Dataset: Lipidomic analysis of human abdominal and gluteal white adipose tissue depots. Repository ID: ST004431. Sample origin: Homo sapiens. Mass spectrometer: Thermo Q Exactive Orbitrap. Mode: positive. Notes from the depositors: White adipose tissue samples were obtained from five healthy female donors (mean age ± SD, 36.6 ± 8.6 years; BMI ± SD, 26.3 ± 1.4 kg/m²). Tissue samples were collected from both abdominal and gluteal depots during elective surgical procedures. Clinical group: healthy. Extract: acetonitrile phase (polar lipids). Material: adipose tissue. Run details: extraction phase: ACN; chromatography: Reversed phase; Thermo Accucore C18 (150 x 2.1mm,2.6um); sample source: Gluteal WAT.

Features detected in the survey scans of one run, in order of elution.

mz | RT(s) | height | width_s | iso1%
764.8345 | 1971 | 4.9e4 | 16 | -
409.9219 | 1971 | 4.7e4 | 16 | -
410.9174 | 1971 | 3.8e4 | 14 | -
374.8403 | 1973 | 2.2e5 | 19 | -
442.8282 | 1973 | 2.1e5 | 16 | -
510.8162 | 1973 | 1.7e5 | 19 | -
482.8654 | 1973 | 1.5e5 | 19 | -
578.8040 | 1973 | 1.4e5 | 19 | -
254.1396 | 1973 | 1.2e5 | 44 | -
550.8529 | 1973 | 1.2e5 | 19 | -
560.8732 | 1973 | 1.2e5 | 22 | -
686.8274 | 1973 | 8.5e4 | 16 | -
628.8608 | 1973 | 8.0e4 | 22 | -
516.7727 | 1973 | 6.4e4 | 14 | -
702.8051 | 1973 | 6.4e4 | 14 | -
664.8243 | 1973 | 5.7e4 | 22 | -
638.2059 | 1973 | 4.6e4 | 27 | -
692.7843 | 1973 | 4.5e4 | 11 | -
624.7967 | 1973 | 4.5e4 | 14 | -
656.0170 | 1973 | 4.4e4 | 30 | -
601.0511 | 1973 | 4.4e4 | 49 | -
652.7487 | 1973 | 4.3e4 | 16 | -
655.8164 | 1973 | 4.3e4 | 25 | -
682.2321 | 1973 | 4.2e4 | 44 | -
647.0110 | 1973 | 4.2e4 | 25 | -
682.4328 | 1973 | 4.1e4 | 19 | -
620.5959 | 1973 | 4.1e4 | 16 | -
673.4274 | 1973 | 4.0e4 | 44 | -
584.7608 | 1973 | 3.8e4 | 11 | -
717.4536 | 1973 | 3.2e4 | 25 | -
458.8023 | 1973 | 3.1e4 | 11 | -
691.0373 | 1973 | 3.0e4 | 57 | -
268.1356 | 1973 | 2.8e4 | 13 | -
700.0431 | 1973 | 2.7e4 | 38 | -
306.8527 | 1976 | 3.2e5 | 25 | -
346.8895 | 1976 | 1.8e5 | 22 | 15
414.8776 | 1976 | 1.7e5 | 22 | 15
492.8859 | 1976 | 1.4e5 | 22 | -
566.8302 | 1976 | 1.0e5 | 22 | -
634.8180 | 1976 | 8.7e4 | 19 | -
426.8027 | 1976 | 8.4e4 | 19 | -
448.7849 | 1976 | 7.2e4 | 16 | -
488.8220 | 1976 | 7.0e4 | 16 | -
556.8097 | 1976 | 6.2e4 | 16 | -
615.5590 | 1976 | 6.1e4 | 22 | -
770.7930 | 1976 | 5.4e4 | 14 | -
586.2082 | 1976 | 4.8e4 | 22 | -
664.6219 | 1976 | 4.5e4 | 25 | -
593.7131 | 1976 | 4.1e4 | 63 | -
615.7265 | 1976 | 4.1e4 | 52 | -
638.4062 | 1976 | 3.8e4 | 22 | -
637.5724 | 1976 | 3.7e4 | 41 | -
601.2180 | 1976 | 3.7e4 | 27 | -
630.2341 | 1976 | 3.7e4 | 117 | -
593.5459 | 1976 | 3.6e4 | 38 | -
644.9097 | 1976 | 3.5e4 | 52 | -
645.0769 | 1976 | 3.5e4 | 74 | -
699.8425 | 1976 | 3.3e4 | 27 | -
691.2378 | 1976 | 3.3e4 | 46 | -
752.6742 | 1976 | 3.2e4 | 74 | -
735.0632 | 1976 | 3.1e4 | 41 | -
308.8485 | 1976 | 2.9e4 | 14 | -
674.8545 | 1976 | 2.8e4 | 11 | -
390.8145 | 1976 | 2.7e4 | 14 | -
522.9012 | 1976 | 2.6e4 | 14 | -
735.2646 | 1976 | 2.4e4 | 44 | -
870.5461 | 1976 | 2.2e4 | 16 | -
271.1169 | 1976 | 1.9e4 | 14 | -
284.8708 | 1979 | 2.3e5 | 27 | -
278.9018 | 1979 | 1.7e5 | 33 | 15
352.8461 | 1979 | 1.2e5 | 25 | -
404.8207 | 1979 | 1.1e5 | 22 | -
420.8345 | 1979 | 7.9e4 | 19 | -
572.7868 | 1979 | 5.7e4 | 22 | -
538.8792 | 1979 | 5.5e4 | 27 | -
640.7745 | 1979 | 4.8e4 | 16 | -
322.8267 | 1979 | 4.8e4 | 19 | -
578.8707 | 1979 | 4.3e4 | 19 | -
571.5326 | 1979 | 4.0e4 | 22 | -
606.8673 | 1979 | 3.9e4 | 19 | -
680.8109 | 1979 | 3.6e4 | 16 | -
637.7388 | 1979 | 3.4e4 | 82 | -
454.9136 | 1979 | 3.3e4 | 14 | -
708.8483 | 1979 | 3.2e4 | 38 | -
528.8578 | 1979 | 3.1e4 | 14 | -
748.7984 | 1979 | 3.0e4 | 14 | -
460.8707 | 1979 | 3.0e4 | 25 | -
494.7781 | 1979 | 2.7e4 | 14 | -
300.8448 | 1979 | 2.7e4 | 22 | -
580.8011 | 1979 | 2.3e4 | 27 | -
262.8888 | 1981 | 1.8e5 | 41 | -
498.8426 | 1981 | 1.3e5 | 27 | -
436.8114 | 1981 | 1.2e5 | 27 | -
382.8384 | 1981 | 9.4e4 | 27 | -
504.7994 | 1981 | 8.3e4 | 22 | -
612.8237 | 1981 | 5.2e4 | 22 | -
510.7557 | 1981 | 4.5e4 | 22 | -
608.2214 | 1981 | 4.2e4 | 46 | 60
578.7434 | 1981 | 3.8e4 | 17 | -
758.5720 | 1981 | 3.1e4 | 68 | -
404.8080 | 1981 | 3.1e4 | 19 | -
524.7728 | 1981 | 3.0e4 | 16 | -
502.7903 | 1981 | 3.0e4 | 14 | -
696.7889 | 1981 | 2.9e4 | 30 | -
446.8288 | 1981 | 2.9e4 | 41 | -
615.8935 | 1981 | 2.9e4 | 57 | -
667.0904 | 1981 | 2.6e4 | 38 | -
386.9264 | 1981 | 2.6e4 | 16 | -
699.6424 | 1981 | 2.3e4 | 19 | -
452.7851 | 1981 | 2.2e4 | 16 | -
709.0494 | 1981 | 2.0e4 | 25 | -
354.8429 | 1981 | 1.9e4 | 14 | -
476.8486 | 1984 | 9.3e4 | 33 | -
470.8921 | 1984 | 8.0e4 | 36 | -
544.8362 | 1984 | 6.4e4 | 27 | -
330.8638 | 1984 | 6.3e4 | 27 | -
482.8057 | 1984 | 5.1e4 | 30 | -
270.9719 | 1984 | 4.8e4 | 38 | -
618.7797 | 1984 | 3.4e4 | 25 | -
318.9396 | 1984 | 2.9e4 | 17 | -
686.7674 | 1984 | 2.7e4 | 14 | -
571.6999 | 1984 | 2.6e4 | 22 | -
702.7444 | 1984 | 2.6e4 | 14 | -
322.9345 | 1984 | 2.4e4 | 22 | -
586.0408 | 1984 | 2.3e4 | 25 | -
608.0544 | 1984 | 2.3e4 | 14 | -
402.9037 | 1987 | 1.1e5 | 71 | 19
566.7702 | 1987 | 5.0e4 | 44 | -
623.0634 | 1987 | 4.7e4 | 68 | -
630.4018 | 1987 | 4.5e4 | 63 | -
634.7575 | 1987 | 3.6e4 | 30 | -
623.2311 | 1987 | 2.9e4 | 66 | -
420.9014 | 1987 | 2.8e4 | 38 | -
522.8402 | 1987 | 2.7e4 | 38 | -
442.7662 | 1987 | 2.3e4 | 19 | -
518.7526 | 1987 | 2.3e4 | 36 | -
488.7735 | 1987 | 2.2e4 | 22 | -
300.8356 | 1987 | 2.1e4 | 38 | -
742.7817 | 1987 | 2.1e4 | 11 | -
420.7848 | 1990 | 7.4e4 | 44 | -
498.7824 | 1990 | 5.8e4 | 82 | -
414.8178 | 1990 | 4.6e4 | 30 | -
760.5872 | 1990 | 3.0e4 | 90 | -
540.7353 | 1990 | 2.9e4 | 27 | -
659.5853 | 1990 | 2.9e4 | 19 | -
384.7971 | 1990 | 2.8e4 | 85 | -
674.7913 | 1990 | 2.7e4 | 93 | -
680.7493 | 1990 | 2.4e4 | 33 | -
360.8935 | 1990 | 2.4e4 | 27 | -
562.7165 | 1990 | 2.4e4 | 16 | -
454.2927 | 1990 | 1.9e4 | 66 | -
556.7479 | 1990 | 1.8e4 | 19 | -
408.8612 | 1993 | 7.7e4 | 33 | -
593.3793 | 1993 | 4.0e4 | 35 | -
400.9301 | 1993 | 3.5e4 | 47 | -
358.8832 | 1993 | 3.3e4 | 49 | -
761.6801 | 1993 | 2.9e4 | 27 | -
761.4794 | 1993 | 2.5e4 | 25 | -
394.9739 | 1993 | 2.3e4 | 41 | -
458.8614 | 1993 | 2.1e4 | 47 | -
496.7715 | 1993 | 2.0e4 | 22 | -
303.9032 | 1993 | 1.8e4 | 19 | -
314.1971 | 1993 | 1.7e4 | 52 | -
307.9550 | 1995 | 4.6e4 | 77 | -
628.7405 | 1995 | 2.6e4 | 82 | -
373.9696 | 1995 | 2.4e4 | 38 | -
696.4403 | 1995 | 2.2e4 | 30 | -
416.8145 | 1995 | 2.0e4 | 22 | -
516.8842 | 1995 | 1.9e4 | 11 | -
463.8910 | 1995 | 1.8e4 | 30 | -
319.0561 | 1995 | 1.7e4 | 22 | -
286.2023 | 1995 | 1.6e4 | 28 | -
334.9159 | 1998 | 1.4e5 | 68 | 15
403.8331 | 1998 | 4.3e4 | 79 | -
381.8995 | 1998 | 4.2e4 | 47 | -
376.8214 | 1998 | 3.1e4 | 44 | -
280.9941 | 1998 | 2.5e4 | 55 | -
743.8696 | 1998 | 2.5e4 | 52 | -
316.9294 | 1998 | 2.4e4 | 90 | -
530.8888 | 1998 | 2.3e4 | 38 | -
616.0607 | 1998 | 2.1e4 | 22 | -
354.9378 | 1998 | 2.0e4 | 44 | -
326.9861 | 2001 | 5.4e4 | 57 | -
300.0251 | 2001 | 4.7e4 | 66 | -
357.9560 | 2001 | 3.3e4 | 79 | -
417.8482 | 2001 | 2.7e4 | 49 | -
340.8735 | 2001 | 2.3e4 | 30 | -
484.8954 | 2001 | 2.0e4 | 57 | -
371.8661 | 2001 | 1.9e4 | 36 | -
257.9780 | 2001 | 1.8e4 | 35 | -
298.2023 | 2001 | 1.6e4 | 30 | -
300.1815 | 2001 | 1.5e4 | 25 | -
464.8748 | 2003 | 6.9e4 | 71 | -
292.9431 | 2003 | 4.6e4 | 47 | -
313.9115 | 2003 | 4.2e4 | 49 | -
456.9445 | 2003 | 3.4e4 | 63 | -
266.9283 | 2003 | 3.2e4 | 79 | -
315.9089 | 2003 | 2.9e4 | 66 | -
351.9872 | 2003 | 2.2e4 | 28 | -
630.0669 | 2003 | 2.1e4 | 11 | -
338.9248 | 2003 | 1.9e4 | 30 | -
332.9422 | 2003 | 1.8e4 | 16 | -
600.7159 | 2003 | 1.7e4 | 27 | -
486.8091 | 2006 | 3.4e4 | 76 | -
600.8502 | 2006 | 3.0e4 | 77 | -
579.0377 | 2006 | 2.7e4 | 30 | -
612.7599 | 2006 | 2.7e4 | 74 | -
436.9298 | 2006 | 2.4e4 | 35 | -
279.0332 | 2006 | 2.3e4 | 63 | -
594.8332 | 2006 | 2.3e4 | 46 | -
696.7275 | 2006 | 2.2e4 | 28 | -
295.1913 | 2006 | 1.9e4 | 30 | -
335.0336 | 2006 | 1.8e4 | 47 | -
376.8722 | 2009 | 2.5e4 | 60 | -
414.8972 | 2009 | 2.5e4 | 47 | -
668.7763 | 2009 | 2.3e4 | 47 | -
459.8480 | 2009 | 2.1e4 | 47 | -
637.4050 | 2012 | 2.6e4 | 22 | -
616.7667 | 2012 | 2.2e4 | 55 | -
284.9390 | 2014 | 3.7e4 | 66 | -
370.9157 | 2014 | 2.7e4 | 81 | -
546.8664 | 2014 | 2.6e4 | 74 | -
527.8346 | 2014 | 2.3e4 | 44 | -
436.8798 | 2014 | 2.2e4 | 38 | -
264.9674 | 2014 | 2.2e4 | 84 | -
306.8726 | 2014 | 1.9e4 | 38 | -
519.9050 | 2014 | 1.6e4 | 25 | -
348.9332 | 2017 | 3.3e4 | 74 | -
325.9177 | 2017 | 2.5e4 | 52 | -
684.7541 | 2017 | 2.2e4 | 52 | -
540.9098 | 2017 | 2.2e4 | 60 | -
445.9613 | 2017 | 2.0e4 | 36 | -
736.7625 | 2017 | 1.9e4 | 27 | -
496.8239 | 2020 | 2.3e4 | 55 | -
600.7888 | 2020 | 2.1e4 | 41 | -
542.8238 | 2020 | 2.1e4 | 41 | -
437.9135 | 2022 | 2.2e4 | 41 | -
288.8619 | 2022 | 1.9e4 | 44 | -
259.1186 | 2022 | 1.8e4 | 25 | -
399.3483 | 2022 | 1.6e4 | 30 | -
440.8110 | 2025 | 2.3e4 | 79 | -
307.2478 | 2025 | 1.8e4 | 27 | -
360.2388 | 2025 | 1.7e4 | 33 | -
462.3314 | 2028 | 2.0e4 | 22 | -
531.4100 | 2028 | 1.7e4 | 27 | -
447.7845 | 2028 | 1.7e4 | 38 | -
630.5680 | 2031 | 2.2e4 | 19 | -
284.2230 | 2033 | 2.4e4 | 114 | -
645.2435 | 2036 | 3.1e4 | 41 | -
678.7980 | 2036 | 2.7e4 | 68 | -
317.9063 | 2036 | 1.5e4 | 44 | -
610.8106 | 2039 | 3.1e4 | 89 | -
342.8608 | 2039 | 2.1e4 | 38 | -
391.8499 | 2039 | 1.8e4 | 22 | -
752.8742 | 2039 | 1.7e4 | 11 | -
272.1502 | 2039 | 1.7e4 | 44 | -
433.8981 | 2042 | 2.2e4 | 68 | -
292.9866 | 2042 | 2.1e4 | 74 | -
504.8192 | 2042 | 1.9e4 | 52 | -
460.3287 | 2042 | 1.7e4 | 22 | -
388.2701 | 2042 | 1.7e4 | 27 | -
308.2076 | 2042 | 1.6e4 | 16 | -
391.9201 | 2044 | 1.9e4 | 76 | -
346.2234 | 2044 | 1.8e4 | 81 | -
532.3860 | 2044 | 1.8e4 | 30 | -
419.8830 | 2044 | 1.7e4 | 25 | -
359.9536 | 2047 | 2.0e4 | 52 | -
318.2283 | 2047 | 1.9e4 | 27 | -
448.3648 | 2047 | 1.7e4 | 27 | -
447.3492 | 2047 | 1.6e4 | 16 | -
311.2588 | 2047 | 1.5e4 | 14 | -
659.7523 | 2050 | 3.4e4 | 84 | -
384.2967 | 2050 | 2.0e4 | 27 | -
360.1510 | 2050 | 1.9e4 | 16 | -
666.9226 | 2053 | 3.0e4 | 33 | -
484.3458 | 2055 | 1.9e4 | 16 | -
651.3369 | 2055 | 1.7e4 | 51 | -
334.2232 | 2058 | 2.1e4 | 43 | -
446.8285 | 2058 | 1.8e4 | 46 | -
432.2390 | 2058 | 1.7e4 | 57 | -
570.8310 | 2058 | 1.5e4 | 21 | -
645.4146 | 2061 | 2.2e4 | 27 | -
288.2179 | 2063 | 2.3e4 | 79 | -
639.7738 | 2066 | 1.6e4 | 27 | -
752.8016 | 2069 | 1.9e4 | 27 | -
253.1652 | 2069 | 1.7e4 | 24 | -
637.7376 | 2071 | 3.0e4 | 19 | -
531.4100 | 2071 | 2.0e4 | 21 | -
552.3957 | 2071 | 1.7e4 | 43 | -
527.8697 | 2077 | 2.4e4 | 43 | -
454.2924 | 2077 | 1.9e4 | 19 | -
252.2043 | 2077 | 1.8e4 | 13 | -
490.3753 | 2079 | 2.2e4 | 40 | -
280.2127 | 2079 | 1.9e4 | 87 | -
300.2623 | 2079 | 1.5e4 | 24 | -
374.8403 | 2087 | 1.6e4 | 13 | -
